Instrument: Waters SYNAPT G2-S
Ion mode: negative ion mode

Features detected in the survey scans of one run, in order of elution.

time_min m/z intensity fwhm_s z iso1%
6.87 413.092 4.2e3 5 - -
6.87 583.273 4.1e3 4 - -
6.87 224.055 4.0e3 5 - -
6.88 289.002 2.5e4 5 1 12
6.88 132.044 2.1e4 12 1 8
6.88 209.045 1.9e4 5 - -
6.88 606.091 1.5e4 4 - -
6.88 338.091 1.4e4 5 - -
6.88 311.043 1.2e4 4 - -
6.88 211.024 1.0e4 5 - -
6.88 590.096 8.6e3 4 1 33
6.88 628.076 8.6e3 4 - -
6.88 435.060 8.4e3 6 - -
6.88 438.140 7.7e3 4 - -
6.88 661.095 7.7e3 4 1 33
6.88 451.055 7.5e3 6 1 21
6.88 414.140 7.2e3 5 - -
6.88 411.091 7.0e3 5 - -
6.88 408.042 6.9e3 7 - -
6.88 413.042 5.3e3 5 - -
6.88 167.036 4.8e3 11 - -
6.88 284.026 4.3e3 24 - -
6.90 328.049 2.3e4 5 - -
6.90 441.053 1.7e4 4 1 16
6.90 421.044 1.5e4 5 - -
6.90 311.161 1.4e4 7 1 18
6.90 543.090 1.4e4 5 - -
6.90 333.065 1.3e4 4 - -
6.90 179.070 1.2e4 5 - -
6.90 247.969 1.2e4 5 - -
6.90 592.111 1.0e4 5 - -
6.90 168.011 8.9e3 4 - -
6.90 175.024 8.8e3 5 - -
6.90 301.002 8.5e3 5 - -
6.90 246.991 6.2e3 6 - -
6.90 212.023 5.8e3 13 - -
6.90 113.023 5.7e3 5 - -
6.90 121.028 4.7e3 7 - -
6.90 361.070 4.3e3 4 - -
6.90 676.204 4.0e3 13 - -
6.92 388.055 2.9e4 6 1 14
6.92 621.101 2.9e4 5 1 29
6.92 423.060 2.4e4 5 1 18
6.92 220.994 1.5e4 4 - -
6.92 279.018 1.4e4 7 - -
6.92 270.991 1.3e4 4 - -
6.92 494.020 1.3e4 4 - -
6.92 646.151 1.1e4 4 - -
6.92 408.091 1.1e4 4 - -
6.92 388.020 1.1e4 5 - -
6.92 164.047 1.0e4 5 - -
6.92 627.110 6.8e3 5 1 31
6.92 391.117 5.7e3 7 - -
6.92 275.045 4.4e3 9 - -
6.92 266.106 4.1e3 4 - -
6.92 191.034 3.6e3 10 - -
6.92 438.078 3.2e3 6 - -
6.94 745.007 2.9e4 5 1 31
6.94 428.086 2.7e4 4 1 18
6.94 616.143 2.7e4 5 1 24
6.94 808.029 2.2e4 4 - -
6.94 297.005 1.6e4 5 1 14
6.94 525.988 1.1e4 5 1 26
6.94 290.033 9.1e3 6 - -
6.94 980.002 8.1e3 5 1 37
6.94 557.041 7.6e3 4 - -
6.94 684.122 7.5e3 4 - -
6.94 615.140 7.2e3 7 - -
6.94 159.065 7.0e3 5 - -
6.94 362.070 6.2e3 7 1 35
6.94 254.981 5.9e3 7 - -
6.94 671.191 5.6e3 5 - -
6.94 531.997 4.6e3 6 - -
6.94 312.978 3.3e3 4 - -
6.95 507.999 2.9e4 5 1 21
6.95 178.026 1.6e4 6 - -
6.95 441.122 1.6e4 5 1 24
6.95 134.036 1.3e4 6 - -
6.95 493.150 1.0e4 4 - -
6.95 668.109 1.0e4 4 - -
6.95 813.166 9.4e3 4 - -
6.95 197.807 7.8e3 5 - -
6.95 278.106 7.7e3 6 - -
6.95 571.173 7.3e3 4 - -
6.95 230.102 6.7e3 5 - -
6.95 394.972 6.7e3 4 - -
6.95 507.165 6.7e3 5 - -
6.95 195.810 5.9e3 5 - -
6.95 465.140 5.7e3 4 - -
6.95 569.004 4.9e3 4 - -
6.95 133.028 4.6e3 5 - -
6.95 421.095 4.4e3 6 - -
6.95 358.161 4.1e3 5 - -
6.95 199.804 3.7e3 11 - -
6.95 136.050 3.3e3 9 - -
6.97 537.134 1.9e4 5 1 28
6.97 750.146 1.6e4 7 1 32
6.97 541.009 1.3e4 4 - -
6.97 778.018 8.7e3 4 - -
6.97 559.019 8.3e3 4 - -
6.97 893.303 7.5e3 4 1 46
6.97 680.291 5.2e3 5 - -
6.97 307.129 4.3e3 6 - -
6.99 427.108 1.6e4 5 1 22
6.99 445.044 1.5e4 5 - -
6.99 266.993 1.2e4 5 - -
6.99 495.999 1.1e4 4 - -
6.99 714.997 1.0e4 4 - -
6.99 137.059 1.0e4 5 - -
6.99 439.071 1.0e4 6 1 21
6.99 529.009 7.5e3 4 - -
6.99 119.049 7.3e3 6 - -
6.99 682.157 7.1e3 4 - -
6.99 121.065 6.8e3 5 - -
6.99 513.051 6.2e3 5 - -
6.99 783.154 6.0e3 4 - -
6.99 723.098 5.3e3 5 - -
6.99 744.133 5.1e3 5 - -
6.99 364.016 5.1e3 4 1 35
6.99 409.094 4.9e3 8 - -
6.99 748.008 4.7e3 4 - -
6.99 650.094 4.6e3 6 - -
6.99 495.976 4.5e3 4 - -
6.99 217.016 3.7e3 4 - -
7.00 647.131 2.5e4 5 1 28
7.00 817.164 2.3e4 4 - -
7.00 263.058 1.8e4 7 - -
7.00 379.070 1.3e4 5 - -
7.00 373.129 1.0e4 5 - -
7.00 408.043 9.9e3 5 - -
7.00 714.242 9.8e3 5 - -
7.00 817.204 8.7e3 4 - -
7.00 624.101 7.7e3 6 - -
7.00 1019.149 6.9e3 5 - -
7.00 554.059 6.6e3 4 - -
7.00 335.134 6.4e3 12 - -
7.00 721.161 6.2e3 5 - -
7.00 231.069 6.0e3 9 - -
7.00 330.014 4.7e3 4 - -
7.00 445.230 4.5e3 4 - -
7.00 531.119 4.0e3 4 - -
7.02 1121.317 3.2e4 4 1 57
7.02 229.017 2.9e4 6 - -
7.02 135.044 1.7e4 11 - -
7.02 754.131 1.6e4 4 1 32
7.02 541.121 1.5e4 5 - -
7.02 669.112 1.4e4 6 1 32
7.02 806.137 1.2e4 6 1 44
7.02 1143.299 8.9e3 4 1 53
7.02 649.088 6.6e3 4 - -
7.02 265.111 6.1e3 4 - -
7.02 441.086 6.1e3 7 - -
7.02 736.191 5.9e3 4 - -
7.02 359.091 5.4e3 6 - -
7.02 351.054 5.2e3 8 - -
7.02 800.127 5.2e3 4 - -
7.02 499.036 4.9e3 4 - -
7.02 587.118 4.6e3 4 - -
7.02 691.096 4.5e3 6 - -
7.02 548.079 4.3e3 5 - -
7.02 322.095 4.0e3 6 - -
7.02 130.086 3.6e3 6 - -
7.02 594.186 3.6e3 4 - -
7.04 151.075 2.0e4 5 - -
7.04 309.010 1.7e4 5 - -
7.04 466.025 1.6e4 4 1 25
7.04 303.017 1.5e4 7 - -
7.04 172.097 1.5e4 6 - -
7.04 847.177 1.4e4 6 1 36
7.04 529.046 1.3e4 5 - -
7.04 287.106 8.8e3 7 - -
7.04 536.146 8.7e3 4 - -
7.04 228.123 8.7e3 6 - -
7.04 223.062 8.3e3 8 - -
7.04 833.197 7.7e3 5 - -
7.04 363.181 7.1e3 9 - -
7.04 803.183 6.8e3 4 - -
7.04 583.123 5.5e3 5 - -
7.04 749.157 5.3e3 4 - -
7.04 773.125 4.7e3 4 - -
7.04 342.065 4.7e3 4 - -
7.04 369.082 4.5e3 10 - -
7.04 869.159 4.0e3 4 - -
7.06 252.087 3.0e4 5 1 12
7.06 559.056 1.9e4 4 - -
7.06 149.060 1.8e4 13 - -
7.06 292.085 1.6e4 4 - -
7.06 560.113 1.4e4 6 1 32
7.06 181.086 1.3e4 6 - -
7.06 545.096 1.2e4 7 1 29
7.06 557.158 8.2e3 7 - -
7.06 369.113 4.9e3 4 - -
7.06 515.067 4.8e3 4 - -
7.06 439.106 4.8e3 15 - -
7.06 726.299 4.7e3 4 - -
7.06 375.033 4.5e3 6 - -
7.06 419.023 4.1e3 4 - -
7.06 658.155 3.3e3 4 - -
7.07 311.124 1.6e4 5 - -
7.07 344.146 1.5e4 6 - -
7.07 303.054 1.1e4 7 - -
7.07 326.135 8.7e3 6 - -
7.07 315.998 7.3e3 5 - -
7.07 299.078 7.1e3 5 - -
7.07 369.064 5.9e3 6 - -
7.07 403.117 5.3e3 6 - -
7.07 328.104 5.2e3 7 - -
7.07 557.097 4.4e3 4 - -
7.07 248.096 4.0e3 11 - -
7.07 329.087 3.8e3 5 - -
7.07 329.033 3.2e3 8 - -
7.09 393.122 3.0e4 5 1 20
7.09 251.140 2.4e4 5 - -
7.09 210.076 2.0e4 5 - -
7.09 353.078 1.9e4 6 - -
7.09 475.162 1.5e4 5 - -
7.09 429.188 1.2e4 5 - -
7.09 261.124 1.0e4 8 - -
7.09 566.089 1.0e4 5 - -
7.09 234.079 9.4e3 5 - -
7.09 280.129 7.8e3 5 - -
7.09 428.150 6.2e3 5 - -
7.09 243.080 5.9e3 5 - -
7.09 325.051 5.7e3 7 - -
7.09 295.086 5.3e3 9 - -
7.09 202.108 4.4e3 5 - -
7.09 370.132 4.3e3 5 - -
7.09 225.124 4.3e3 5 - -
7.09 326.072 3.7e3 8 - -
7.12 411.108 3.1e4 5 - -
7.12 656.179 2.3e4 5 1 32
7.12 369.166 2.0e4 6 1 23
7.12 305.070 1.6e4 9 1 23
7.12 262.075 1.5e4 6 - -
7.12 287.124 1.5e4 5 - -
7.12 541.135 1.2e4 4 - -
7.12 413.106 1.2e4 7 - -
7.12 678.160 1.0e4 5 1 35
7.12 258.134 9.1e3 5 - -
7.12 539.251 7.2e3 5 - -
7.12 276.984 6.7e3 5 - -
7.12 170.081 6.5e3 5 - -
7.12 322.972 6.4e3 5 - -
7.12 563.117 5.8e3 5 - -
7.12 194.044 5.5e3 5 - -
7.12 464.124 5.3e3 6 - -
7.12 318.065 4.9e3 5 - -
7.12 314.034 4.8e3 5 - -
7.12 267.134 4.7e3 8 - -
7.12 304.997 4.4e3 9 - -
7.12 303.995 4.1e3 10 - -
7.12 588.140 3.9e3 5 - -
7.12 397.112 3.3e3 8 - -
7.14 165.055 3.0e4 8 - -
7.14 347.081 1.6e4 6 - -
7.14 242.997 1.4e4 5 - -
7.14 150.031 1.1e4 7 - -
7.14 455.111 9.7e3 4 - -
7.14 290.106 9.4e3 9 - -
7.14 237.124 8.6e3 5 - -
7.14 555.115 8.1e3 4 - -
7.14 221.046 8.0e3 12 - -
7.14 308.077 7.2e3 6 - -
7.14 285.091 6.8e3 4 - -
7.14 279.101 6.5e3 5 - -
7.14 311.075 6.4e3 18 - -
7.14 385.139 6.1e3 6 - -
7.14 435.141 5.9e3 7 - -
7.14 195.112 5.0e3 5 - -
7.14 345.157 4.8e3 8 - -
7.14 469.090 4.8e3 7 - -
7.14 181.013 4.7e3 7 - -
7.14 411.135 4.1e3 8 - -
7.14 288.145 4.1e3 6 - -
7.14 327.109 3.8e3 11 - -
7.15 347.171 2.5e4 4 - -
7.15 301.002 2.5e4 6 - -
7.15 293.106 2.4e4 6 - -
7.15 274.129 2.3e4 5 - -
7.15 193.035 1.6e4 5 - -
7.15 359.114 1.6e4 4 1 26
7.15 288.018 1.6e4 4 - -
7.15 250.072 1.4e4 5 - -
7.15 335.077 1.2e4 5 - -
7.15 427.059 1.0e4 5 - -
7.15 672.257 9.7e3 4 - -
7.15 260.150 9.6e3 6 - -
7.15 320.117 9.2e3 9 - -
7.15 378.139 7.9e3 8 - -
7.15 636.151 7.6e3 5 - -
7.15 442.142 7.0e3 5 - -
7.15 350.038 6.3e3 4 - -
7.15 557.217 5.6e3 4 - -
7.15 254.103 5.2e3 4 - -
7.15 213.022 5.1e3 12 - -
7.15 321.064 4.5e3 4 - -
7.15 403.110 3.7e3 5 - -
7.15 259.117 3.4e3 13 - -
7.15 429.108 3.3e3 10 - -
7.15 601.188 3.3e3 7 - -
7.17 266.994 1.5e4 7 - -
7.17 373.109 1.3e4 8 - -
7.17 334.099 1.2e4 11 - -
7.17 565.157 1.2e4 6 1 33
7.17 253.017 1.2e4 8 - -
7.17 423.139 1.1e4 5 - -
7.17 137.023 8.9e3 5 - -
7.17 519.152 8.0e3 6 - -
7.17 123.044 7.4e3 6 - -
7.17 312.017 7.1e3 5 - -
7.17 236.093 6.9e3 4 - -
7.17 521.108 5.9e3 4 - -
7.17 433.089 5.7e3 6 - -
7.17 235.118 5.0e3 10 - -
7.17 299.161 4.4e3 5 - -
7.17 898.286 3.9e3 6 - -
7.17 333.121 3.8e3 21 - -
7.17 259.130 3.8e3 7 - -
7.17 253.144 3.6e3 7 - -
7.17 507.153 3.5e3 8 - -
7.17 363.074 3.3e3 21 - -
7.19 390.131 1.2e4 5 - -
7.19 229.102 1.0e4 5 - -
7.19 386.141 9.8e3 6 - -
7.19 377.145 8.0e3 20 - -
7.19 363.165 7.4e3 4 - -
7.19 331.135 6.6e3 6 - -
7.19 302.070 6.5e3 6 - -
7.19 204.069 6.0e3 6 - -
7.19 358.162 5.9e3 5 - -
7.19 509.240 5.6e3 4 - -
7.19 339.073 5.1e3 15 - -
7.19 260.057 4.7e3 9 - -
7.19 468.111 4.5e3 4 - -
7.19 322.096 4.5e3 8 - -
7.19 343.099 3.7e3 12 - -
7.19 533.168 3.6e3 9 - -
7.19 313.072 3.3e3 4 - -
7.19 389.144 3.2e3 9 - -
7.20 193.050 2.3e4 6 - -
7.20 425.091 1.9e4 6 1 23
7.20 216.124 1.7e4 5 - -
7.20 303.000 1.6e4 6 - -
7.20 291.000 1.1e4 6 - -
7.20 344.183 9.8e3 5 - -
7.20 464.215 7.8e3 4 - -
7.20 264.090 5.1e3 6 - -
7.20 367.049 5.0e3 6 - -
7.20 326.172 4.9e3 5 - -
7.20 445.207 4.4e3 12 - -
7.20 505.173 3.7e3 4 - -
7.22 355.049 2.5e4 7 1 17
7.22 269.103 1.9e4 4 - -
7.22 174.022 1.5e4 4 - -
7.22 608.172 1.5e4 5 - -
7.22 441.123 1.4e4 5 - -
7.22 453.101 1.2e4 4 - -
7.22 300.135 9.7e3 6 - -
7.22 357.098 7.9e3 5 - -
7.22 329.117 7.4e3 4 - -
7.22 411.090 7.0e3 6 - -
7.22 373.150 6.6e3 7 - -
7.22 272.113 5.9e3 5 - -
7.22 212.092 5.9e3 4 - -
7.22 299.092 5.2e3 4 - -
7.22 515.087 4.6e3 5 - -
7.22 395.097 4.5e3 7 - -
7.22 289.038 4.1e3 19 - -
7.22 164.071 3.6e3 6 - -
7.22 515.250 3.5e3 16 - -
7.22 304.050 3.4e3 6 - -
7.24 255.088 2.8e4 5 - -
7.24 381.065 2.0e4 7 1 23
7.24 391.108 1.2e4 7 - -
7.24 351.112 1.2e4 9 - -
7.24 543.282 1.1e4 4 - -
7.24 437.089 8.7e3 7 - -
7.24 681.169 8.3e3 5 1 43
7.24 287.023 7.7e3 7 - -
7.24 370.132 5.0e3 8 - -
7.24 427.138 4.4e3 10 - -
7.24 378.128 4.2e3 4 - -
7.24 236.103 3.9e3 7 - -
7.24 489.125 3.7e3 4 - -
7.24 601.086 3.5e3 9 - -
7.24 497.020 3.5e3 5 - -
7.24 219.069 3.4e3 12 - -
7.26 455.102 2.9e4 5 1 26
7.26 365.136 1.8e4 5 - -
7.26 475.038 1.6e4 6 1 22
7.26 669.113 1.2e4 5 - -
7.26 321.154 1.2e4 8 - -
7.26 322.141 1.1e4 4 - -
7.26 638.169 9.7e3 4 - -
7.26 373.128 9.7e3 4 - -
7.26 352.098 9.4e3 5 - -
7.26 691.095 8.5e3 5 - -
7.26 587.118 6.9e3 4 - -
7.26 255.160 5.6e3 5 - -
7.26 382.115 5.6e3 8 - -
